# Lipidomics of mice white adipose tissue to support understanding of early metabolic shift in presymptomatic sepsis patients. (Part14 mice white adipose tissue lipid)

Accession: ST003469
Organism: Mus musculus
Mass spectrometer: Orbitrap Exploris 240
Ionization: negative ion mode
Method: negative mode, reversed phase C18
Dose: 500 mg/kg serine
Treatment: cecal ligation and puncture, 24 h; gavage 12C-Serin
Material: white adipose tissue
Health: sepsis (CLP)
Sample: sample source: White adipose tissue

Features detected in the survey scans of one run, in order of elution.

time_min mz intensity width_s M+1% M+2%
2.36 549.090 9.5e5 3 43 71
2.36 594.014 9.2e5 3 53 -
2.36 645.992 7.6e5 3 - -
2.36 551.011 5.0e5 3 - -
2.36 610.984 4.3e5 3 - -
2.36 553.009 2.8e5 2 - -
2.37 203.074 9.8e5 5 - -
2.37 533.117 7.0e5 3 - -
2.37 656.020 5.0e5 3 - -
2.37 534.120 4.7e5 2 - -
2.38 551.147 7.9e5 5 - -
2.41 694.367 1.0e6 4 45 40
2.41 223.028 1.0e6 7 - -
2.41 444.068 9.3e5 6 - -
2.41 249.978 8.6e5 6 - -
2.41 277.184 8.3e5 4 - -
2.41 474.183 6.6e5 5 - -
2.41 201.071 6.3e5 5 - -
2.41 320.886 5.5e5 4 - -
2.41 248.900 2.6e5 5 - -
2.42 265.148 9.9e5 3 - -
2.42 235.926 8.2e5 7 - -
2.42 484.213 7.4e5 3 - -
2.42 413.212 7.2e5 3 - -
2.42 229.920 6.0e5 4 - -
2.42 291.200 5.9e5 3 - -
2.42 293.179 5.3e5 3 - -
2.42 219.892 5.3e5 5 - -
2.42 221.025 4.8e5 11 - -
2.43 684.338 1.1e6 4 - -
2.43 398.131 9.9e5 5 - -
2.43 731.066 7.9e5 3 58 47
2.43 502.085 6.4e5 7 - -
2.43 938.630 6.3e5 3 64 -
2.43 686.336 5.9e5 5 - -
2.43 491.189 5.9e5 4 - -
2.43 239.949 5.2e5 4 - -
2.43 215.868 5.0e5 30 - -
2.43 485.216 4.7e5 3 - -
2.43 454.097 4.6e5 3 - -
2.44 521.083 8.3e5 5 - -
2.44 221.889 4.7e5 5 - -
2.44 231.917 4.4e5 5 - -
2.44 709.074 4.0e5 4 - -
2.45 408.160 6.3e5 5 - -
2.45 299.026 5.2e5 5 - -
2.45 707.076 5.2e5 3 - -
2.45 415.093 5.1e5 4 22 51
2.45 480.150 1.7e5 4 - -
2.46 680.057 7.7e5 3 - -
2.46 816.022 6.1e5 2 62 -
2.46 785.092 5.3e5 4 59 -
2.46 666.097 3.3e5 2 - -
2.46 608.037 2.9e5 3 - -
2.46 491.091 1.8e5 3 - -
2.47 642.015 7.0e5 4 - -
2.47 573.110 2.0e5 3 - -
2.47 571.112 1.9e5 3 - -
2.47 806.994 1.8e5 3 - -
2.47 207.976 1.5e5 27 - -
2.47 788.069 1.2e5 3 74 -
2.47 525.111 1.1e5 2 - -
2.48 623.090 7.6e5 4 44 -
2.48 651.104 5.4e5 8 46 29
2.48 670.028 4.4e5 5 56 -
2.48 631.986 1.8e5 4 52 88
2.49 598.007 3.8e5 6 - -
2.49 597.010 3.3e5 5 - -
2.50 585.981 2.6e5 9 49 84
2.50 578.085 2.4e5 7 - -
2.52 493.242 2.1e5 28 - -
2.53 547.092 3.0e5 4 40 27
2.53 566.017 2.3e5 4 40 50
2.53 576.046 1.3e5 4 29 18
2.54 777.997 1.1e5 5 51 69
2.55 419.180 1.3e5 4 30 -
2.56 210.950 5.5e5 28 - -
2.57 729.995 1.5e5 5 69 76
2.61 256.955 5.0e5 28 - -
2.62 607.059 9.9e5 4 45 26
2.62 625.984 5.7e5 4 50 63
2.62 615.955 5.1e5 4 46 92
2.62 636.013 2.0e5 5 47 33
2.62 619.949 1.4e5 4 50 20
2.65 547.092 2.6e5 5 36 24
2.65 566.017 1.6e5 6 40 62
2.66 468.150 3.2e5 4 27 54
2.66 504.128 2.4e5 5 32 91
2.66 428.074 1.8e5 4 31 95
2.66 502.137 1.4e5 26 - -
2.67 680.057 2.5e5 5 50 37
2.67 673.027 1.2e5 6 - -
2.68 299.002 1.8e5 26 - -
2.70 671.099 5.3e5 4 66 53
2.70 466.090 2.6e5 4 29 78
2.70 785.093 2.4e5 4 65 -
2.71 805.993 2.1e5 3 56 72
2.71 787.065 1.2e5 4 69 60
2.75 219.845 6.5e5 26 - -
2.79 232.764 2.4e5 33 - -
2.80 255.822 1.5e5 26 - -
2.81 207.837 4.9e5 26 - -
2.81 261.892 1.5e5 25 - -
2.82 670.028 8.7e5 5 46 62
2.82 651.104 6.7e5 5 52 35
2.82 659.999 3.1e5 6 67 102
2.82 234.761 1.8e5 32 - -
2.82 663.994 1.5e5 5 34 18
2.82 204.974 1.4e5 26 - -
2.83 680.057 3.7e5 5 62 45
2.83 341.049 2.7e5 26 - -
2.83 209.834 1.7e5 27 - -
2.83 303.939 1.5e5 24 - -
2.83 257.819 1.4e5 26 - -
2.85 205.840 4.7e5 27 - -
2.86 221.842 4.4e5 27 - -
2.91 230.766 1.5e5 27 - -
2.92 794.030 7.2e5 8 76 -
2.92 434.872 2.1e5 43 - -
2.93 797.027 4.7e5 7 - -
2.93 203.074 4.4e5 6 - -
2.93 794.110 3.8e5 7 47 -
2.93 672.149 3.1e5 7 - -
2.93 823.064 2.8e5 7 57 -
2.93 753.081 2.5e5 8 - -
2.93 227.494 2.2e5 7 - -
2.93 813.034 1.9e5 7 - -
2.94 317.072 4.9e5 5 - -
2.94 699.125 4.6e5 7 - -
2.94 793.110 4.1e5 7 - -
2.94 433.102 4.1e5 5 - -
2.94 759.022 3.7e5 8 - -
2.94 699.049 3.6e5 5 - -
2.94 738.081 3.2e5 5 - -
2.94 770.130 3.1e5 7 - -
2.94 711.074 2.9e5 8 - -
2.94 700.050 2.7e5 5 - -
2.94 502.859 2.6e5 5 - -
2.94 768.053 2.1e5 8 - -
2.94 285.065 1.9e5 5 - -
2.94 781.032 1.5e5 6 - -
2.94 692.074 1.5e5 7 - -
2.95 224.027 9.8e5 4 - -
2.95 299.044 8.5e5 5 - -
2.95 225.025 6.1e5 5 - -
2.95 710.079 3.3e5 5 - -
2.95 776.105 3.0e5 5 - -
2.95 359.083 2.8e5 3 - -
2.95 201.071 2.6e5 7 - -
2.95 701.048 2.4e5 5 - -
2.95 698.128 1.8e5 7 - -
2.95 255.770 1.8e5 13 - -
2.96 635.150 8.1e5 5 - -
2.96 636.151 6.4e5 4 59 -
2.96 680.158 5.2e5 5 - -
2.96 1271.230 5.0e5 6 - -
2.96 732.023 4.8e5 8 - -
2.96 709.078 4.5e5 5 - -
2.96 822.063 3.5e5 8 - -
2.96 777.103 3.1e5 6 - -
2.96 741.012 3.0e5 7 - -
2.96 570.846 2.2e5 10 - -
2.96 769.050 2.0e5 8 - -
2.96 691.135 1.5e5 6 - -
2.96 371.065 1.3e5 6 - -
2.97 757.025 6.0e5 9 55 -
2.97 804.058 4.9e5 8 69 68
2.97 1270.228 3.5e5 6 - -
2.97 750.043 3.3e5 8 57 -
2.97 1280.218 2.3e5 3 - -
2.97 740.079 1.6e5 4 - -
2.97 771.128 1.5e5 7 - -
2.99 796.028 6.4e5 8 - -
2.99 742.052 5.7e5 8 64 -
2.99 775.104 4.8e5 8 - -
2.99 769.128 3.6e5 7 - -
2.99 741.134 3.3e5 7 59 59
2.99 700.124 1.9e5 3 - -
3.00 769.995 9.3e5 8 57 -
3.00 760.023 3.2e5 7 58 -
3.00 733.024 2.6e5 8 - -
3.00 697.127 2.6e5 8 - -
3.00 798.026 2.3e5 8 - -
3.01 752.081 4.0e5 8 - -
3.01 812.034 3.5e5 7 - -
3.01 767.053 3.0e5 8 - -
3.02 729.995 2.7e5 2 57 -
3.02 991.418 2.5e5 3 - -
3.03 745.117 5.5e5 6 74 60
3.03 954.281 5.2e5 3 69 80
3.03 522.136 3.9e5 3 20 -
3.03 964.310 3.0e5 2 77 59
3.03 935.356 2.4e5 2 - -
3.03 631.078 2.4e5 5 40 72
3.03 656.068 1.8e5 4 - -
3.03 657.067 1.3e5 5 - -
3.04 384.161 5.1e5 7 - -
3.04 570.210 3.5e5 4 32 -
3.04 480.170 3.1e5 4 24 -
3.04 505.172 2.7e5 3 37 38
3.04 457.298 2.7e5 3 - -
3.04 462.116 1.7e5 24 - -
3.04 489.829 1.3e5 9 - -
3.04 521.083 1.2e5 9 - -
3.04 560.182 1.2e5 4 - -
3.05 505.051 5.0e5 5 49 29
3.05 445.275 4.9e5 4 26 -
3.05 486.159 4.9e5 4 23 -
3.05 723.595 3.4e5 3 52 -
3.05 791.123 2.4e5 4 78 61
3.05 490.199 1.9e5 4 - -
3.05 365.884 1.8e5 10 - -
3.05 632.182 1.4e5 3 - -
3.06 393.278 4.0e5 3 18 35
3.06 221.842 2.8e5 8 - -
3.06 291.200 1.9e5 4 - -
3.06 677.425 1.7e5 4 51 -
3.06 486.114 1.5e5 4 - -
3.06 223.886 1.4e5 5 - -
3.06 517.276 1.4e5 4 - -
3.06 437.285 1.4e5 3 - -
3.07 421.226 6.7e5 5 23 -
3.07 420.068 6.6e5 5 21 13
3.07 440.155 5.4e5 3 22 64
3.07 594.396 5.3e5 4 52 12
3.07 219.845 4.6e5 8 - -
3.07 374.132 4.5e5 5 22 30
3.07 255.233 4.0e5 5 19 -
3.07 446.161 3.9e5 4 26 -
3.07 476.085 3.9e5 5 20 64
3.07 219.892 3.9e5 5 - -
3.07 417.207 3.8e5 4 23 -
3.07 436.132 3.7e5 3 29 28
3.07 215.868 3.6e5 7 - -
3.07 610.390 3.4e5 3 - -
3.07 229.920 3.4e5 6 - -
3.07 467.190 3.3e5 5 22 -
3.07 221.025 3.1e5 9 - -
3.07 221.889 3.1e5 6 - -
3.07 217.866 3.0e5 6 - -
3.07 239.949 2.9e5 5 - -
3.07 265.148 2.7e5 5 - -
3.07 225.897 2.7e5 7 - -
3.07 277.184 2.6e5 5 - -
3.07 636.338 2.3e5 4 34 54
3.07 231.917 2.1e5 5 - -
3.07 627.442 2.0e5 4 40 -
3.07 576.118 2.0e5 5 31 -
3.07 389.212 1.7e5 4 - -
3.07 712.372 1.7e5 5 46 62
3.07 414.079 1.6e5 5 - -
3.07 656.395 1.6e5 3 - -
3.07 450.184 1.5e5 4 - -
3.07 430.097 1.5e5 3 - -
3.07 239.903 1.5e5 15 - -
3.07 646.366 1.5e5 4 - -
3.07 309.174 1.5e5 5 - -
3.07 460.213 1.3e5 3 - -
3.07 512.166 1.2e5 7 - -
3.07 651.124 1.1e5 7 - -
3.07 241.946 1.1e5 5 - -
3.08 431.032 2.2e5 5 38 -
3.08 229.874 1.2e5 9 - -
3.09 447.063 1.3e5 10 - -
3.11 207.837 2.8e5 8 - -
3.12 744.047 1.0e6 3 64 74
3.12 734.019 5.8e5 3 61 100
3.12 755.077 3.6e5 3 74 -
3.12 205.840 2.6e5 7 - -
3.13 493.241 1.9e5 10 31 -
3.13 299.002 1.6e5 3 - -
3.13 709.096 1.6e5 2 - -
3.13 729.995 1.4e5 3 - -
3.14 522.136 5.9e5 3 - -
3.14 486.159 4.3e5 3 - -
3.14 480.170 2.2e5 3 - -
3.14 505.172 1.4e5 3 - -
3.15 745.118 1.1e6 3 65 58
3.15 655.068 6.7e5 3 61 48
3.15 491.359 1.3e5 7 - -
3.16 717.105 4.5e5 6 67 64
3.16 772.454 2.3e5 4 61 -
3.17 457.226 8.3e5 5 - -
3.17 570.211 6.5e5 7 30 -
3.17 632.181 5.3e5 6 35 -
3.17 248.900 3.2e5 7 - -
3.17 378.918 3.0e5 5 - -
3.17 397.226 1.9e5 4 - -
3.17 226.966 1.5e5 6 - -
3.17 446.845 1.4e5 6 - -
3.17 378.858 1.4e5 5 - -
3.17 821.116 1.4e5 4 - -
3.17 316.887 1.3e5 7 - -
3.17 822.117 1.3e5 3 - -
3.17 425.257 1.1e5 5 - -
3.17 535.181 1.1e5 3 - -
3.17 1172.667 1.1e5 3 - -
3.18 265.148 1.1e6 4 12 -
3.18 277.184 9.0e5 4 14 -
3.18 843.489 8.6e5 3 46 42
3.18 242.943 7.8e5 7 - -
3.18 841.489 7.5e5 3 68 -
3.18 291.200 7.3e5 4 19 -
3.18 249.978 6.5e5 6 - -
3.18 403.306 6.5e5 4 26 -
3.18 1470.181 6.5e5 3 81 51
3.18 235.926 6.4e5 16 - -
3.18 840.489 5.9e5 3 - -
3.18 309.174 5.6e5 4 15 -
3.18 293.179 5.4e5 4 19 -
3.18 288.936 5.4e5 7 14 13
3.18 445.275 5.1e5 6 31 -
3.18 790.586 4.6e5 3 - -
3.18 639.556 4.6e5 3 43 -
3.18 440.888 4.5e5 8 - -
3.18 305.216 4.5e5 4 - -
3.18 731.065 4.2e5 5 63 64
3.18 837.489 4.2e5 3 52 87
3.18 523.252 4.0e5 4 32 -
3.18 738.473 3.7e5 4 44 -
3.18 609.151 3.7e5 5 28 -
3.18 310.931 3.5e5 7 - -
3.18 677.138 3.2e5 5 35 -
3.18 353.200 3.1e5 5 20 -
3.18 739.566 3.1e5 4 45 -
3.18 457.297 3.0e5 7 28 -
3.18 780.520 3.0e5 4 - -
3.18 541.165 2.9e5 4 - -
3.18 337.205 2.9e5 4 - -
3.18 1081.904 2.9e5 4 62 34
3.18 1469.184 2.5e5 3 - -
3.18 781.559 2.4e5 4 63 66
3.18 381.231 2.3e5 5 - -
3.18 541.257 2.3e5 7 33 -
3.18 429.179 2.0e5 4 - -
3.18 913.389 2.0e5 4 47 -
3.18 427.178 1.9e5 4 - -
3.18 625.124 1.7e5 4 - -
3.18 377.273 1.7e5 7 41 -
3.18 231.932 1.6e5 5 - -
3.18 603.228 1.4e5 5 - -
3.18 319.231 1.4e5 3 - -
3.18 1004.405 1.4e5 4 46 -
3.18 859.569 1.3e5 5 57 -
3.18 780.558 1.3e5 3 - -
3.18 500.228 1.3e5 5 - -
3.18 514.832 1.2e5 5 - -
3.18 759.539 1.2e5 4 - -
3.18 625.165 1.2e5 4 - -
3.18 693.112 1.2e5 5 - -
3.18 557.136 1.1e5 3 - -
3.18 441.252 1.1e5 4 - -
3.18 823.113 1.1e5 4 - -
3.19 472.176 5.4e5 5 19 -
3.19 372.901 4.0e5 6 - -
3.19 700.168 3.9e5 6 38 -
3.19 709.520 3.1e5 5 46 -
3.19 936.419 2.6e5 5 47 -
3.19 343.995 2.5e5 6 - -
3.19 868.431 2.3e5 5 77 -
3.19 706.186 1.8e5 5 - -
3.19 768.155 1.7e5 6 - -
3.19 884.406 1.6e5 3 - -
3.19 638.198 1.6e5 6 - -
3.19 486.228 1.6e5 5 - -
3.19 419.110 1.5e5 6 - -
3.19 205.988 1.5e5 7 - -
3.19 456.861 1.4e5 6 - -
3.19 310.870 1.4e5 5 - -
3.19 522.195 1.4e5 5 - -
3.19 845.402 1.2e5 5 - -
3.19 394.891 1.2e5 7 - -
3.19 248.960 1.1e5 12 - -
3.20 371.066 2.8e5 8 38 -
3.20 443.223 2.5e5 6 27 -
3.20 417.112 2.1e5 5 - -
3.20 415.115 1.6e5 6 - -
3.20 806.460 1.5e5 5 - -
3.20 581.048 1.4e5 5 - -
3.20 540.164 1.3e5 5 - -
3.20 648.153 1.3e5 7 - -
3.20 440.223 1.2e5 5 - -
3.20 729.453 1.2e5 5 - -
3.21 442.090 7.9e5 4 25 89
3.21 299.026 4.2e5 5 22 -
3.21 597.079 4.2e5 4 52 40
3.21 859.458 3.2e5 3 56 69
3.21 857.462 2.1e5 6 - -
3.21 669.120 1.9e5 5 - -
3.21 858.463 1.8e5 6 - -
3.21 519.104 1.6e5 5 - -
3.21 646.426 1.5e5 4 - -
3.21 400.147 1.5e5 5 - -
3.21 777.071 1.5e5 3 - -
3.21 863.456 1.1e5 5 - -
3.22 486.159 4.3e5 4 - -
3.22 452.118 2.7e5 3 - -
3.22 480.170 2.6e5 3 - -
3.22 505.172 1.7e5 3 - -
3.22 454.116 1.6e5 3 - -
